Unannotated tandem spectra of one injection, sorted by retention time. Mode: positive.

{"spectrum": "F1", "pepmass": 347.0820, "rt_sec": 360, "ms2": {"101.0655": 27.5, "105.0697": 10.7, "119.0842": 8.7, "121.0315": 7.4, "133.1016": 9.2, "179.1101": 8.7, "189.0854": 9.4, "205.0614": 21.1, "220.0581": 7.4, "223.0085": 6.9, "227.0932": 7.4, "247.0591": 100.0, "248.0620": 14.5, "248.2134": 7.8, "255.1781": 8.5, "257.1290": 15.2, "266.0714": 7.8, "299.2114": 7.4, "302.2565": 8.0, "307.1500": 10.7, "320.3018": 8.9, "330.1755": 8.7}}

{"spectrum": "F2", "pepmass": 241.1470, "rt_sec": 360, "ms2": {"71.0535": 32.6, "95.0842": 18.4, "103.0512": 17.7, "107.0831": 18.4, "107.0923": 34.7, "116.0360": 24.1, "119.0799": 19.1, "146.0953": 30.5, "149.1350": 23.4, "154.0680": 18.4, "166.0702": 19.9, "171.1135": 38.1, "195.1238": 23.4, "196.1064": 27.7, "212.0614": 18.4, "212.1396": 100.0, "213.1529": 55.3, "224.1374": 29.1, "226.1189": 64.4, "226.1632": 55.3, "227.1712": 31.9, "241.1463": 26.2}}

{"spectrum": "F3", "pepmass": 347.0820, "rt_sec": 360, "ms2": {"99.0705": 10.0, "101.0627": 11.9, "138.0897": 10.7, "149.0276": 16.2, "153.0961": 16.4, "161.0994": 10.2, "178.0880": 15.7, "191.0753": 11.7, "207.1192": 11.2, "230.1575": 10.0, "231.1951": 11.5, "242.1625": 14.5, "247.0554": 100.0, "247.0709": 35.0, "248.1699": 13.2, "266.1721": 18.9, "277.1142": 11.0, "284.1811": 13.2, "307.1221": 12.2, "307.1599": 9.7, "329.2217": 14.0, "330.1045": 11.5}}

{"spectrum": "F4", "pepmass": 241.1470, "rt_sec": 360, "ms2": {"105.0682": 32.5, "111.0285": 31.2, "118.0659": 39.0, "119.0956": 35.1, "123.0812": 31.2, "126.0363": 36.4, "135.0804": 54.6, "139.0532": 100.0, "144.0618": 32.5, "156.0213": 42.9, "170.0683": 54.6, "171.1069": 68.8, "181.1022": 41.6, "182.1564": 63.7, "185.1168": 75.3, "185.1302": 40.3, "198.1279": 50.7, "201.0687": 52.0, "210.1354": 46.8, "211.1390": 81.8, "225.1500": 50.8, "226.1022": 33.8}}

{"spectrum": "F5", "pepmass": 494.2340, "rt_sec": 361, "ms2": {"149.0186": 39.6, "186.1285": 66.5, "190.0519": 35.4, "204.0648": 48.1, "207.0705": 40.3, "229.0704": 42.1, "231.1703": 36.8, "265.1030": 75.2, "265.1158": 59.7, "266.1082": 88.5, "269.0998": 39.5, "270.0972": 38.7, "270.1109": 61.4, "373.2538": 39.6, "447.2704": 53.8, "447.7600": 58.0, "453.1373": 34.0, "454.0680": 35.4, "458.2140": 39.6, "463.8500": 50.2, "476.3134": 36.8, "494.2282": 100.0}}

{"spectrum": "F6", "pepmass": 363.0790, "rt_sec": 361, "ms2": {"99.0097": 3.9, "121.0277": 3.6, "121.0354": 2.1, "149.0234": 100.0, "150.0276": 2.5, "182.1210": 2.1, "189.0546": 17.0, "191.0733": 2.2, "207.0642": 20.1, "207.0730": 5.8, "245.1159": 2.0, "248.1464": 3.5, "261.1563": 3.4, "282.1521": 2.1, "305.0824": 4.8, "319.1503": 2.6, "322.2305": 4.2, "323.1493": 8.4, "345.1680": 2.7, "345.2493": 3.7}}

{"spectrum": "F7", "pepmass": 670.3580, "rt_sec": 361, "ms2": {"127.0766": 50.6, "293.1520": 31.8, "339.1760": 31.8, "351.0926": 47.1, "381.0446": 62.4, "391.2498": 33.0, "435.2757": 34.1, "440.0490": 38.8, "462.7996": 33.0, "463.6519": 38.8, "467.8585": 41.2, "472.3491": 34.1, "561.1759": 35.3, "589.8007": 100.0, "595.9493": 44.7, "619.9894": 47.1, "621.3796": 74.1, "647.4357": 69.4, "652.2966": 43.5, "652.3393": 71.8, "653.4877": 41.2, "662.4766": 64.7}}

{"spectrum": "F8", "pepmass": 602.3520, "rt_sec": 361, "ms2": {"110.0585": 8.4, "133.0835": 7.4, "133.0913": 8.4, "215.1273": 100.0, "216.1262": 11.7, "259.1570": 11.9, "259.1669": 7.0, "268.2421": 9.2, "280.1977": 7.4, "303.1774": 16.5, "303.1878": 6.9, "341.2430": 5.4, "345.0714": 6.1, "347.2071": 7.3, "355.1608": 5.8, "445.8362": 6.4, "457.3189": 6.6, "479.2807": 6.7, "503.8340": 7.7, "567.3273": 6.9, "567.3486": 13.4, "586.1707": 5.3}}

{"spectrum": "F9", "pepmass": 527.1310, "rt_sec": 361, "ms2": {"149.0204": 35.9, "149.0291": 33.9, "184.1385": 35.6, "189.0551": 15.6, "207.0661": 39.7, "223.1578": 17.3, "237.1138": 15.3, "247.0604": 24.1, "265.1054": 100.0, "265.1187": 36.4, "266.1118": 25.6, "281.1028": 98.9, "281.1180": 23.6, "282.1169": 16.5, "303.0762": 21.4, "303.0875": 25.9, "317.0933": 34.4, "320.1090": 15.0, "381.1512": 18.2, "391.2363": 20.6, "419.1895": 30.0, "509.3284": 16.2}}

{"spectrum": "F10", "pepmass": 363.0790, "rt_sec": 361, "ms2": {"107.1007": 3.8, "114.0916": 7.2, "114.0980": 4.7, "114.9761": 3.7, "133.0281": 3.6, "149.0230": 100.0, "150.0304": 5.5, "175.1080": 3.6, "177.1064": 5.4, "181.0934": 3.7, "189.0592": 17.5, "199.0029": 3.4, "207.0670": 38.8, "223.1025": 2.9, "231.0959": 3.6, "263.1395": 3.9, "282.1550": 3.0, "282.2062": 3.9, "300.2005": 3.4, "305.1437": 2.9, "323.1513": 7.8, "347.2109": 5.3}}

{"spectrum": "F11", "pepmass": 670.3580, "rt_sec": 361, "ms2": {"154.0521": 54.7, "185.0770": 71.7, "210.1567": 62.3, "213.1967": 100.0, "242.1640": 88.7, "301.1080": 49.1, "327.2334": 49.1, "335.1398": 83.0, "360.1899": 54.7, "368.9409": 54.7, "374.2450": 49.1, "389.0748": 69.8, "473.2210": 66.0, "484.7334": 83.0, "487.2216": 58.5, "521.6953": 62.3, "556.4127": 50.9, "574.3427": 88.7, "588.4534": 83.0, "614.2731": 52.8, "625.1989": 58.5, "662.3101": 54.7}}

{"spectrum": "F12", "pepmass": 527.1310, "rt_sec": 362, "ms2": {"98.0989": 9.6, "119.0903": 10.8, "149.0220": 15.2, "149.0285": 12.0, "204.1211": 13.8, "207.0656": 57.3, "223.0588": 14.3, "260.1693": 10.6, "265.1077": 100.0, "265.1241": 20.6, "281.0932": 11.3, "281.1003": 27.3, "281.1187": 24.9, "283.1571": 9.8, "303.0742": 9.8, "303.1009": 16.1, "336.2019": 15.7, "373.1784": 15.0, "469.1054": 13.4, "469.1293": 10.6, "480.0043": 9.9, "510.3237": 10.0}}

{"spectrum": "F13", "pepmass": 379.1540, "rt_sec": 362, "ms2": {"102.0902": 10.2, "118.0612": 15.4, "132.0508": 12.5, "146.0616": 100.0, "155.0524": 9.8, "173.1217": 12.5, "174.0538": 35.2, "174.0629": 21.1, "177.1021": 12.0, "183.1194": 8.4, "217.1483": 9.2, "230.1268": 8.5, "240.1189": 10.2, "257.1596": 12.1, "275.1592": 27.4, "290.1012": 8.2, "297.1599": 10.2, "298.0990": 8.8, "302.1589": 8.0, "319.1472": 9.2, "361.1994": 27.1, "379.1531": 12.0}}

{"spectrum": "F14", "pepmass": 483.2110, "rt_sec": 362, "ms2": {"99.0513": 19.3, "112.0872": 19.3, "114.0865": 19.9, "136.0814": 35.6, "149.0174": 18.1, "188.0783": 16.6, "193.0506": 66.2, "193.0651": 25.9, "226.1564": 16.6, "230.0470": 24.1, "237.0766": 91.2, "240.1160": 16.0, "251.0936": 100.0, "252.0964": 21.4, "311.2536": 22.6, "320.1856": 23.5, "325.1672": 17.2, "340.2583": 17.2, "387.2146": 19.9, "419.8636": 19.3, "438.2126": 16.3, "483.2098": 42.4}}

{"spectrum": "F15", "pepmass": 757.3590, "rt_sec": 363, "ms2": {"146.0663": 6.1, "211.1501": 1.0, "439.1759": 1.0, "451.2232": 2.7, "527.4532": 1.4, "533.3734": 1.4, "559.2126": 1.2, "560.6896": 1.5, "569.2086": 1.2, "572.4254": 1.2, "580.1301": 1.0, "580.7027": 1.6, "591.1973": 1.1, "595.3152": 1.5, "598.7825": 1.2, "656.2911": 1.6, "663.2607": 1.2, "666.6271": 1.1, "706.9001": 1.1, "725.9794": 2.5, "739.4404": 1.2, "757.3644": 100.0}}

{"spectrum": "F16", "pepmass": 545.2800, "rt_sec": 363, "ms2": {"125.1038": 29.8, "149.0255": 35.8, "192.1323": 33.1, "221.1305": 64.9, "238.1568": 37.7, "247.1185": 42.0, "266.1799": 100.0, "267.1750": 47.2, "279.1295": 95.4, "302.1144": 41.1, "303.1211": 32.4, "322.1428": 44.7, "322.1566": 46.7, "325.2724": 37.1, "333.1244": 45.7, "337.1093": 31.8, "414.8249": 57.6, "445.3366": 65.5, "449.7003": 43.7, "454.2838": 36.4, "511.4423": 37.1, "528.3704": 49.7}}

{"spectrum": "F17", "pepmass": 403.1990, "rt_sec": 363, "ms2": {"149.0206": 12.5, "179.0721": 9.8, "189.1189": 10.1, "189.1301": 11.5, "206.0638": 9.1, "209.1623": 11.2, "209.1702": 9.6, "226.0799": 11.5, "247.0553": 8.9, "249.0812": 20.1, "265.1047": 9.1, "276.7260": 13.4, "277.0779": 9.3, "321.1414": 21.8, "322.1668": 9.1, "331.2135": 100.0, "332.2141": 16.3, "345.1291": 13.2, "359.2300": 10.1, "363.1745": 9.1, "382.6609": 13.9, "385.1859": 11.5}}

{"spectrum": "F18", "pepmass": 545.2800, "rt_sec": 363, "ms2": {"89.0582": 32.8, "103.0585": 36.8, "114.0915": 38.4, "143.1179": 32.0, "163.0839": 29.6, "207.0720": 36.8, "258.1668": 35.2, "266.1877": 37.6, "267.1868": 47.2, "273.1316": 41.6, "274.1059": 41.6, "279.1351": 100.0, "279.2208": 33.6, "322.1367": 36.0, "365.3348": 36.0, "410.0858": 40.0, "410.3279": 30.4, "483.3950": 31.2, "495.2388": 33.6, "509.2843": 34.4, "516.2615": 32.0, "528.2504": 32.0}}

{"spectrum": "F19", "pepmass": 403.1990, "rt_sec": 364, "ms2": {"67.0559": 13.7, "112.1140": 16.6, "113.1071": 15.5, "164.0762": 17.6, "181.0930": 19.7, "205.0732": 20.4, "207.0609": 16.2, "213.1917": 14.8, "216.1226": 14.5, "223.0806": 15.9, "231.1878": 15.5, "245.0911": 21.1, "258.1564": 27.8, "287.1645": 13.0, "303.1031": 16.2, "329.1447": 18.0, "331.2067": 100.0, "331.2208": 27.1, "331.2356": 30.3, "358.2443": 16.9, "363.1744": 30.3, "382.3486": 18.3}}

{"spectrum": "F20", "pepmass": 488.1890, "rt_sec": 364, "ms2": {"114.0934": 32.3, "149.0238": 30.5, "150.0270": 24.4, "166.0737": 18.6, "171.0683": 100.0, "205.1765": 25.6, "207.0655": 29.2, "207.0737": 27.8, "208.0735": 16.3, "221.1289": 23.8, "225.0978": 15.1, "232.1113": 18.3, "247.1116": 19.2, "247.1286": 26.2, "261.1291": 15.4, "264.1266": 28.5, "265.1072": 85.5, "329.2070": 20.6, "434.2052": 16.0, "435.8146": 14.8, "454.2882": 18.3, "471.2587": 19.5}}

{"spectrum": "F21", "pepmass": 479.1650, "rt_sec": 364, "ms2": {"145.0740": 3.1, "287.1354": 5.9, "292.1278": 4.5, "293.1394": 19.1, "313.1182": 6.5, "319.1189": 3.8, "337.1272": 40.9, "338.1270": 6.2, "381.1200": 14.0, "435.2013": 100.0, "436.2054": 25.2}}

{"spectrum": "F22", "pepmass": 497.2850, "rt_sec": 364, "ms2": {"99.0489": 26.9, "100.0544": 27.2, "100.1135": 31.7, "114.0906": 63.6, "182.1568": 27.8, "184.1721": 32.2, "196.1716": 40.5, "207.0713": 22.1, "210.1514": 29.0, "228.1624": 51.1, "265.1033": 32.2, "266.2184": 20.2, "268.2119": 68.6, "268.2234": 37.5, "324.7595": 100.0, "333.2708": 35.0, "349.1945": 22.0, "397.3096": 62.5, "437.2400": 24.2, "479.1205": 26.9, "481.2401": 23.2, "497.2878": 73.6}}

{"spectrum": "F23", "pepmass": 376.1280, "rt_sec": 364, "ms2": {"91.0513": 42.9, "92.0453": 44.2, "112.1133": 44.2, "114.0904": 49.3, "139.0354": 63.6, "154.0549": 100.0, "172.0141": 71.4, "179.1399": 63.6, "188.1150": 46.8, "202.9884": 84.4, "217.1042": 57.1, "217.1357": 87.0, "233.1158": 53.3, "273.1207": 58.4, "281.1491": 92.2, "294.1774": 63.6, "317.1294": 76.6, "334.0794": 42.9, "335.1508": 66.2, "348.2014": 50.7, "359.1729": 55.9, "359.2419": 58.4}}

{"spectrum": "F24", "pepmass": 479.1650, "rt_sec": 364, "ms2": {"145.0729": 2.5, "287.1343": 4.9, "292.1316": 7.1, "293.1371": 17.7, "294.1504": 2.5, "313.1158": 4.7, "337.1288": 36.7, "338.1324": 4.0, "381.1177": 7.2, "382.1229": 2.6, "435.1992": 100.0, "436.2043": 14.7}}

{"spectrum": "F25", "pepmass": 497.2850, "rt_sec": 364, "ms2": {"89.0600": 65.2, "114.0889": 33.4, "149.0212": 27.3, "184.1653": 35.1, "184.1750": 31.4, "207.0799": 30.4, "209.1620": 26.0, "210.1505": 33.5, "223.1458": 40.4, "228.1536": 32.0, "266.2029": 26.7, "266.2159": 62.2, "268.2181": 53.0, "276.7229": 31.0, "284.2289": 25.8, "322.2520": 28.5, "325.2593": 37.9, "341.2466": 34.4, "394.2133": 29.8, "397.3063": 100.0, "436.3413": 26.6, "437.2399": 49.0}}

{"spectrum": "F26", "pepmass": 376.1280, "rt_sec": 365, "ms2": {"97.0373": 49.4, "132.0487": 43.7, "140.0699": 55.2, "145.0974": 49.4, "147.1272": 100.0, "165.0950": 56.3, "175.1109": 51.7, "187.1155": 41.4, "191.1181": 95.4, "193.1218": 46.0, "219.0920": 44.8, "222.1540": 51.7, "226.0878": 46.0, "229.1319": 87.4, "233.1143": 47.1, "261.0858": 56.3, "273.1446": 51.7, "286.1846": 50.6, "289.1935": 42.5, "333.2299": 44.8, "335.1562": 66.6, "336.1462": 51.7}}

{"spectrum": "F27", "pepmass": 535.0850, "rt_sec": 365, "ms2": {"114.0935": 5.2, "215.0287": 3.3, "241.1188": 2.6, "283.0489": 64.4, "283.0603": 28.7, "284.0585": 11.4, "299.1056": 3.3, "303.1087": 2.6, "389.8072": 3.2, "408.2938": 4.2, "443.8412": 3.3, "462.0392": 2.9, "471.0937": 100.0, "472.0963": 25.9, "491.1685": 3.3, "499.0889": 55.4, "499.1125": 8.7, "500.0801": 8.3, "500.0964": 15.3, "517.0893": 9.7, "517.1150": 3.8, "518.0922": 4.7}}

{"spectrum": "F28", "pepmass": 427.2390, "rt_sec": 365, "ms2": {"109.0724": 8.5, "114.0940": 15.2, "142.1181": 28.6, "142.1263": 57.2, "154.1325": 6.9, "163.1206": 8.3, "164.0582": 16.8, "165.0901": 7.5, "189.0211": 7.8, "210.1541": 7.5, "212.2052": 11.8, "238.2149": 7.1, "242.2131": 100.0, "295.2389": 7.7, "310.2455": 7.3, "314.2380": 10.7, "346.1463": 9.1, "352.2462": 8.8, "385.2556": 9.0, "400.3355": 7.2, "409.2687": 8.6, "427.2400": 12.3}}

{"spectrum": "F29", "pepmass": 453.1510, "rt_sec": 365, "ms2": {"113.0208": 7.3, "113.0271": 26.7, "113.0630": 5.3, "114.0836": 4.3, "114.1013": 4.2, "139.0433": 4.3, "147.1160": 4.4, "149.0195": 6.4, "149.0285": 4.5, "171.0651": 100.0, "205.1697": 6.3, "207.0644": 5.2, "210.1477": 6.3, "211.0630": 4.5, "236.1088": 4.5, "249.1100": 8.4, "315.2325": 4.9, "337.0278": 4.4, "372.1479": 6.8, "392.2789": 6.3, "394.2095": 5.3, "436.2980": 5.2}}

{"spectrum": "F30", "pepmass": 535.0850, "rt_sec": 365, "ms2": {"210.1489": 3.6, "215.0247": 3.8, "228.1597": 4.6, "283.0407": 15.1, "283.0532": 62.7, "288.2097": 3.9, "291.1193": 3.2, "347.1334": 4.0, "351.0679": 6.0, "360.1768": 4.1, "471.0943": 100.0, "472.0919": 24.7, "499.0781": 22.0, "499.0932": 64.6, "499.1190": 5.0, "500.0659": 3.6, "500.0902": 17.6, "517.0939": 12.6, "517.2443": 4.5, "518.1005": 8.1, "518.3325": 3.4, "518.3757": 3.4}}

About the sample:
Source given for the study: cover crops
Study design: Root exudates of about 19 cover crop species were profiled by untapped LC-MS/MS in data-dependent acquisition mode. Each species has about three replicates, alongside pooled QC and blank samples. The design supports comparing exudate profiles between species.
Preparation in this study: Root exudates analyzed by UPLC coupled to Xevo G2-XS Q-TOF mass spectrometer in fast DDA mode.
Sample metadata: material: root exudate
Title: CoverCrop RootExudates LCMS/MS DDA
Tags: cover crops
MassIVE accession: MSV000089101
